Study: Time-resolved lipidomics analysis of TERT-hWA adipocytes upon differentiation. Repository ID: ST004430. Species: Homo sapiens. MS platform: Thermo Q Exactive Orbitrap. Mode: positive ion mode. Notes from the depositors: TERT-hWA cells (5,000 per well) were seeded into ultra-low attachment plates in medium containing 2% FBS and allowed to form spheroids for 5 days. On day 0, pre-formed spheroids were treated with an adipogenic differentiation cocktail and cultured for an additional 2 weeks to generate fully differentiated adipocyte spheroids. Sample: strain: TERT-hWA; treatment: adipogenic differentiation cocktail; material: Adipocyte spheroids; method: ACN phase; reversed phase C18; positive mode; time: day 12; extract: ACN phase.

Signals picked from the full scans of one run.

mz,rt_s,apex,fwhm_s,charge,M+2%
792.7091,1111,8.1e4,16,-,-
797.6640,1111,7.9e4,16,-,-
286.1652,1111,4.3e4,21,-,-
562.5207,1111,4.2e4,21,-,-
703.8678,1111,4.1e4,40,-,-
321.2053,1111,3.6e4,19,-,-
274.1886,1114,4.8e4,99,-,-
253.1050,1114,3.9e4,21,-,-
761.8234,1114,3.9e4,32,-,-
344.1859,1116,4.4e4,43,-,-
353.1939,1116,3.9e4,37,-,-
536.8787,1119,4.1e4,58,-,-
765.5784,1122,5.5e4,107,-,-
341.2667,1122,4.2e4,27,-,-
279.1803,1122,4.2e4,77,-,-
312.2529,1122,3.8e4,21,-,-
463.1318,1122,3.8e4,22,-,-
316.2122,1124,5.7e4,1022,-,-
888.7669,1124,4.9e4,27,-,-
321.2405,1124,4.7e4,42,-,-
663.8566,1124,4.6e4,24,-,-
285.1693,1124,4.3e4,19,-,-
330.2642,1127,4.9e4,69,-,-
322.2228,1127,4.7e4,128,-,-
448.2916,1127,3.6e4,21,-,-
352.1032,1130,6.9e4,885,-,-
369.2980,1130,4.9e4,22,-,-
448.3508,1130,4.8e4,19,-,-
357.2040,1130,4.8e4,53,-,-
327.3820,1130,4.8e4,78,-,-
672.7787,1130,3.9e4,19,-,-
906.8270,1133,1.2e5,681,-,-
628.1944,1133,4.8e4,40,-,-
368.4255,1133,4.5e4,21,-,-
402.8249,1135,5.1e4,117,-,-
855.8294,1135,4.3e4,91,-,-
301.1632,1135,4.1e4,88,-,-
267.2320,1135,4.0e4,43,-,-
582.8634,1135,3.8e4,24,-,-
760.8232,1138,2.0e5,867,-,-
353.1575,1138,5.2e4,114,-,-
538.1457,1138,4.9e4,48,-,-
538.8004,1138,4.9e4,131,-,-
672.5263,1138,4.7e4,51,-,-
604.7906,1138,4.0e4,107,-,-
289.1414,1141,5.0e4,40,-,-
346.0320,1141,4.5e4,88,-,-
567.8927,1143,7.0e4,877,-,-
495.8344,1143,5.0e4,13,-,-
304.2123,1143,4.4e4,43,-,-
898.7985,1143,4.4e4,21,-,-
283.1755,1146,4.9e4,192,-,-
385.2927,1146,3.7e4,24,-,-
432.9190,1151,4.5e4,27,-,-
536.8787,1151,3.7e4,16,-,-
499.9055,1154,9.0e4,915,-,-
400.9034,1154,5.6e4,564,-,-
348.2021,1154,4.7e4,45,-,-
300.2537,1154,4.5e4,120,-,-
289.1775,1157,5.0e4,16,-,-
563.3710,1157,4.2e4,29,-,-
291.1935,1157,4.0e4,43,-,-
286.1652,1157,3.8e4,27,-,-
257.1744,1157,3.7e4,16,-,-
285.1692,1159,4.4e4,29,-,-
556.9442,1159,4.1e4,43,-,-
350.2177,1159,4.0e4,29,-,-
300.1809,1162,5.6e4,187,-,-
399.2001,1162,3.9e4,29,-,-
563.8222,1165,4.6e4,48,-,-
701.4095,1165,4.4e4,27,-,-
431.2380,1165,4.2e4,29,-,-
974.8151,1167,7.2e4,707,-,-
271.0331,1170,7.4e4,806,-,-
787.8420,1170,6.4e4,768,-,-
463.1321,1170,3.7e4,19,-,-
841.6692,1173,6.1e4,11,-,-
625.8501,1173,4.8e4,125,-,-
693.8369,1173,4.6e4,53,-,-
252.2173,1173,4.5e4,59,-,-
833.2430,1173,4.4e4,30,-,-
267.2320,1173,4.0e4,13,-,-
825.6953,1175,2.0e5,16,1,-
820.7399,1175,1.9e5,16,1,-
421.8888,1175,4.9e4,99,-,-
351.1782,1175,4.8e4,14,-,-
321.2054,1175,4.8e4,35,-,-
375.2143,1175,4.7e4,131,-,-
700.6281,1178,1.2e5,24,-,-
438.3489,1178,4.6e4,16,-,-
705.5834,1181,1.8e5,22,1,-
898.7891,1181,1.3e5,13,1,-
903.7410,1181,9.7e4,16,1,-
794.7240,1181,7.7e4,19,-,-
799.6794,1181,6.2e4,19,-,-
344.1857,1181,5.8e4,16,-,-
601.4722,1181,4.8e4,69,-,-
274.1886,1181,4.7e4,32,-,-
828.8108,1183,1.5e5,869,-,-
319.2845,1183,4.4e4,131,-,-
341.0937,1183,4.1e4,35,-,-
846.7558,1186,6.6e4,32,-,-
298.2459,1186,4.8e4,29,-,-
315.1499,1186,4.4e4,48,-,-
413.3229,1186,3.5e4,16,-,-
877.7264,1189,1.3e5,19,1,-
872.7710,1189,1.1e5,19,-,-
274.1714,1191,7.0e4,740,-,-
514.8763,1191,6.3e4,716,-,-
1032.7741,1191,5.0e4,80,-,-
768.7088,1191,4.9e4,13,-,-
353.1940,1191,4.3e4,35,-,-
367.2100,1191,4.1e4,19,-,-
295.9427,1194,5.1e4,219,-,-
263.1630,1194,4.3e4,24,-,-
457.3503,1197,4.8e4,21,-,-
489.8768,1197,4.8e4,88,-,-
330.2640,1197,4.6e4,67,-,-
384.3473,1197,4.4e4,19,-,-
267.2686,1197,4.0e4,27,-,-
845.8006,1199,4.9e4,141,-,-
563.3709,1199,4.5e4,21,-,-
448.3506,1202,5.3e4,59,-,-
750.5589,1202,4.1e4,13,-,-
318.1187,1202,4.0e4,37,-,-
291.1934,1202,4.0e4,19,-,-
420.2601,1205,5.4e4,293,-,-
462.1470,1207,5.5e4,75,-,-
368.4254,1207,5.0e4,37,-,-
613.1837,1207,4.6e4,53,-,-
377.2687,1207,4.5e4,27,-,-
431.9179,1210,1.1e5,907,-,-
322.2227,1210,4.6e4,35,-,-
279.1209,1213,5.3e4,253,-,-
954.7561,1213,4.6e4,136,-,-
332.9159,1215,6.1e4,739,-,-
438.3490,1215,4.6e4,37,-,-
286.2744,1218,5.0e4,125,-,-
381.3412,1218,4.9e4,125,-,-
318.2278,1218,4.1e4,48,-,-
803.5442,1221,5.2e4,213,-,-
289.1414,1221,5.0e4,32,-,-
344.2069,1221,4.0e4,24,-,-
329.2302,1223,6.4e4,497,-,-
495.8344,1223,5.0e4,99,-,-
258.2068,1223,4.9e4,427,-,-
385.2927,1223,4.6e4,67,-,-
463.1315,1223,4.6e4,32,-,-
384.3474,1223,3.9e4,29,-,-
470.8125,1226,5.1e4,259,-,-
304.2122,1226,4.9e4,37,-,-
625.8496,1226,3.9e4,21,-,-
389.3465,1229,5.4e4,261,-,-
295.1898,1229,4.9e4,59,-,-
315.1498,1229,4.6e4,40,-,-
336.2382,1229,3.9e4,37,-,-
838.8395,1231,1.5e5,845,-,-
327.3819,1231,4.6e4,101,-,-
273.1390,1234,4.6e4,32,-,-
848.7708,1237,2.1e5,30,1,-
853.7265,1237,2.0e5,32,1,-
900.8027,1237,1.9e5,19,1,25
905.7577,1237,1.7e5,19,1,-
762.8209,1237,7.7e4,859,-,-
921.7306,1237,6.4e4,11,-,-
672.5260,1237,4.7e4,19,-,-
439.8724,1237,4.7e4,80,-,-
855.8294,1239,5.2e4,43,-,-
311.2206,1239,4.9e4,192,-,-
555.1776,1239,4.7e4,45,-,-
377.2688,1239,4.0e4,22,-,-
341.2669,1242,4.9e4,11,-,-
895.7164,1245,9.2e4,16,-,-
441.2110,1245,5.3e4,14,-,-
665.4615,1245,4.4e4,48,-,-
822.7544,1247,9.1e4,21,-,-
300.1138,1247,5.1e4,112,-,-
489.8767,1247,5.1e4,107,-,-
735.5400,1250,1.3e5,16,1,-
964.7861,1250,7.9e4,808,-,-
827.7103,1250,7.2e4,21,-,-
730.5852,1250,6.9e4,13,-,-
615.5806,1250,5.0e4,61,-,-
368.2924,1253,5.2e4,67,-,-
402.3583,1253,5.0e4,101,-,-
601.4723,1253,4.6e4,16,-,-
750.5590,1253,4.2e4,45,-,-
694.8331,1255,1.0e5,888,-,-
289.1776,1255,4.5e4,32,-,-
719.8548,1258,8.0e4,861,-,-
427.2462,1258,5.1e4,29,-,-
317.1153,1261,2.1e5,915,-,-
796.7397,1261,8.0e4,16,-,-
801.6950,1261,7.4e4,13,-,-
267.2320,1261,4.4e4,45,-,-
257.1748,1261,3.9e4,16,-,-
750.7946,1263,1.0e5,893,-,-
429.3194,1263,6.7e4,644,-,-
480.1586,1263,5.3e4,323,-,-
298.2458,1263,4.9e4,48,-,-
385.2928,1263,4.8e4,58,-,-
468.8903,1263,4.7e4,19,-,-
286.2744,1263,4.4e4,43,-,-
344.0350,1263,4.3e4,24,-,-
252.0507,1263,4.2e4,24,-,-
777.8134,1266,6.9e4,743,-,-
285.9649,1266,5.1e4,32,-,-
283.9732,1266,4.5e4,69,-,-
399.1785,1269,6.7e4,859,-,-
635.8802,1269,6.6e4,488,-,-
462.1473,1269,6.2e4,32,-,-
601.4724,1269,5.7e4,24,-,-
291.1937,1269,5.4e4,48,-,-
448.3508,1269,5.3e4,27,-,-
330.2641,1269,5.0e4,29,-,-
288.2254,1269,5.0e4,43,-,-
322.2956,1269,4.8e4,226,-,-
379.2531,1269,4.7e4,72,-,-
538.1464,1269,4.5e4,24,-,-
400.2977,1269,4.5e4,24,-,-
457.3506,1269,4.5e4,50,-,-
276.1446,1269,4.4e4,61,-,-
339.1784,1269,4.0e4,29,-,-
830.8084,1271,5.1e4,170,-,-
590.3980,1271,4.8e4,29,-,-
409.2720,1271,4.7e4,96,-,-
833.2420,1271,4.6e4,24,-,-
896.7984,1274,1.1e5,885,-,-
376.0604,1274,5.2e4,80,-,-
304.2124,1274,5.0e4,21,-,-
684.8041,1277,8.5e4,904,-,-
563.8223,1277,5.0e4,45,-,-
265.1050,1277,4.8e4,77,-,-
322.2229,1277,4.2e4,19,-,-
441.2106,1279,4.9e4,16,-,-
490.8701,1282,1.8e5,928,-,-
344.1859,1282,5.1e4,51,-,-
538.8005,1282,4.5e4,64,-,-
407.2798,1282,4.1e4,32,-,-
495.8343,1285,5.0e4,37,-,-
341.0937,1285,4.6e4,66,-,-
319.2846,1287,5.1e4,74,-,-
350.2179,1287,4.7e4,29,-,-
305.1722,1287,4.1e4,40,-,-
468.8908,1290,4.2e4,13,-,-
923.7473,1293,8.2e4,13,-,-
810.7532,1293,7.6e4,61,-,-
263.0819,1293,5.3e4,53,-,-
604.7908,1293,4.4e4,37,-,-
820.7789,1295,5.8e4,428,-,-
298.2459,1295,5.5e4,72,-,-
400.2977,1295,4.9e4,69,-,-
560.4237,1295,4.7e4,42,-,-
291.1935,1298,4.9e4,40,-,-
368.2923,1298,4.7e4,13,-,-
413.3231,1298,4.2e4,42,-,-
456.2304,1301,5.5e4,136,-,-
408.2308,1301,4.8e4,21,-,-
628.1942,1301,4.7e4,32,-,-
625.8503,1301,3.8e4,32,-,-
328.2484,1303,5.0e4,139,-,-
353.1940,1303,5.0e4,58,-,-
464.2936,1303,4.9e4,58,-,-
463.1317,1303,4.8e4,37,-,-
287.9619,1303,4.7e4,42,-,-
339.1783,1303,4.4e4,24,-,-
334.2228,1303,4.4e4,69,-,-
563.3710,1303,4.2e4,21,-,-
752.7915,1306,7.2e4,893,-,-
1032.7736,1306,5.5e4,130,-,-
381.3413,1306,4.5e4,27,-,-
289.1775,1306,4.2e4,16,-,-
279.1803,1309,5.3e4,133,-,-
306.9437,1309,4.4e4,37,-,-
850.7872,1311,1.5e5,16,1,-
855.7422,1311,1.3e5,19,1,-
286.2016,1311,6.0e4,775,-,-
258.2068,1311,5.1e4,141,-,-
470.8126,1314,5.7e4,61,-,-
346.0321,1314,5.0e4,115,-,-
391.2582,1314,3.9e4,24,-,-
562.5207,1317,4.6e4,45,-,-
377.2690,1319,6.0e4,45,-,-
300.1138,1319,4.9e4,29,-,-
371.8851,1319,4.9e4,21,-,-
252.2173,1319,4.8e4,37,-,-
665.4620,1322,4.2e4,19,-,-
289.1414,1322,4.1e4,19,-,-
556.9442,1327,5.3e4,199,-,-
845.7999,1327,4.7e4,21,-,-
295.1899,1330,5.1e4,40,-,-
888.7671,1330,4.9e4,19,-,-
308.9405,1330,4.9e4,16,-,-
283.9733,1330,4.3e4,24,-,-
365.1938,1330,3.7e4,29,-,-
400.9032,1332,4.5e4,27,-,-
818.7818,1335,8.3e4,808,-,-
355.2818,1335,7.3e4,724,-,-
495.8346,1335,6.0e4,183,-,-
274.1886,1335,5.4e4,125,-,-
353.1939,1335,5.3e4,13,-,-
273.1390,1335,5.0e4,48,-,-
538.1643,1335,4.9e4,90,-,-
628.1938,1335,4.7e4,37,-,-
833.2428,1335,4.6e4,21,-,-
590.3978,1335,4.0e4,21,-,-
558.8578,1338,1.5e5,907,-,-
464.2936,1338,5.8e4,42,-,-
613.1839,1338,4.9e4,61,-,-
267.2320,1338,4.9e4,50,-,-
672.7782,1338,4.4e4,42,-,-
626.8454,1343,1.2e5,896,-,-
563.8222,1343,5.1e4,48,-,-
289.1775,1343,5.1e4,37,-,-
328.2485,1343,4.9e4,66,-,-
269.0746,1346,6.4e4,840,-,-
439.8724,1346,5.5e4,122,-,-
291.1569,1346,5.1e4,93,-,-
369.2978,1346,4.7e4,29,-,-
307.1518,1346,4.7e4,19,-,-
402.8249,1348,5.9e4,146,-,-
348.2020,1348,4.5e4,16,-,-
845.8006,1354,5.5e4,45,-,-
457.3505,1354,4.6e4,21,-,-
286.2744,1362,4.7e4,34,-,-
327.3819,1367,5.4e4,53,-,-
300.1137,1367,5.1e4,27,-,-
625.8499,1370,5.2e4,21,-,-
252.0507,1370,4.2e4,21,-,-
257.1747,1370,4.2e4,19,-,-
855.8292,1370,4.2e4,19,-,-
339.1784,1370,4.1e4,34,-,-
400.9029,1370,3.8e4,13,-,-
601.4719,1372,5.6e4,53,-,-
463.1316,1372,4.8e4,69,-,-
432.9192,1372,4.7e4,19,-,-
385.2927,1372,4.7e4,32,-,-
279.1938,1372,4.6e4,16,-,-
904.8336,1375,7.6e4,37,1,-
909.7894,1375,7.3e4,37,-,-
750.5592,1375,4.8e4,61,-,-
631.8097,1378,4.9e4,40,-,-
534.8637,1380,5.3e4,42,-,-
341.0938,1380,5.1e4,37,-,-
301.1633,1380,5.1e4,234,-,-
330.2641,1380,4.5e4,24,-,-
374.3269,1380,4.4e4,11,-,-
709.8260,1383,7.5e4,909,-,-
886.7688,1383,6.1e4,756,-,-
273.1390,1383,5.4e4,98,-,-
307.1521,1383,4.3e4,24,-,-
263.0819,1386,4.7e4,56,-,-
329.2303,1388,5.2e4,130,-,-
402.3582,1388,5.1e4,85,-,-
319.2846,1388,5.0e4,122,-,-
409.2721,1388,5.0e4,114,-,-
538.1459,1391,5.1e4,66,-,-
322.2227,1391,4.9e4,50,-,-
363.9302,1393,1.0e5,912,-,-
563.3708,1393,5.1e4,82,-,-
344.1857,1393,4.6e4,29,-,-
513.3718,1396,7.5e4,508,-,-
353.9014,1396,4.0e4,21,-,-
321.2405,1399,6.4e4,261,-,-
305.1722,1399,5.2e4,77,-,-
585.4772,1399,4.9e4,42,-,-
601.4726,1401,5.2e4,21,-,-
392.2287,1401,5.0e4,157,-,-
310.9132,1404,6.6e4,748,-,-
626.2126,1404,5.9e4,626,-,-
421.8891,1404,4.3e4,45,-,-
478.9275,1404,4.3e4,21,-,-
357.2038,1407,5.2e4,101,-,-
355.1734,1407,5.2e4,37,-,-
346.0321,1407,5.0e4,140,-,-
400.2976,1407,4.9e4,37,-,-
604.7906,1407,4.7e4,133,-,-
272.2225,1409,6.3e4,484,-,-
371.8852,1409,4.8e4,48,-,-
803.5444,1409,4.8e4,48,-,-
536.8035,1412,5.7e4,497,-,-
641.8386,1415,9.6e4,890,-,-
283.1755,1415,5.1e4,250,-,-
307.1521,1415,5.1e4,34,-,-
300.2537,1415,4.8e4,172,-,-
267.2686,1415,4.5e4,26,-,-
268.2122,1417,1.2e5,996,-,-
352.2338,1417,5.8e4,130,-,-
457.3505,1417,4.9e4,37,-,-
263.1632,1417,4.4e4,48,-,-
628.1938,1420,5.0e4,109,-,-
833.2425,1420,5.0e4,13,-,-
665.4612,1423,5.8e4,90,-,-
344.0351,1423,5.8e4,138,-,-
374.3269,1423,4.7e4,61,-,-
334.2230,1423,4.4e4,24,-,-
377.2689,1425,5.2e4,32,-,-
307.3041,1425,4.8e4,32,-,-
339.1785,1425,4.5e4,29,-,-
531.4777,1428,4.8e4,13,-,-
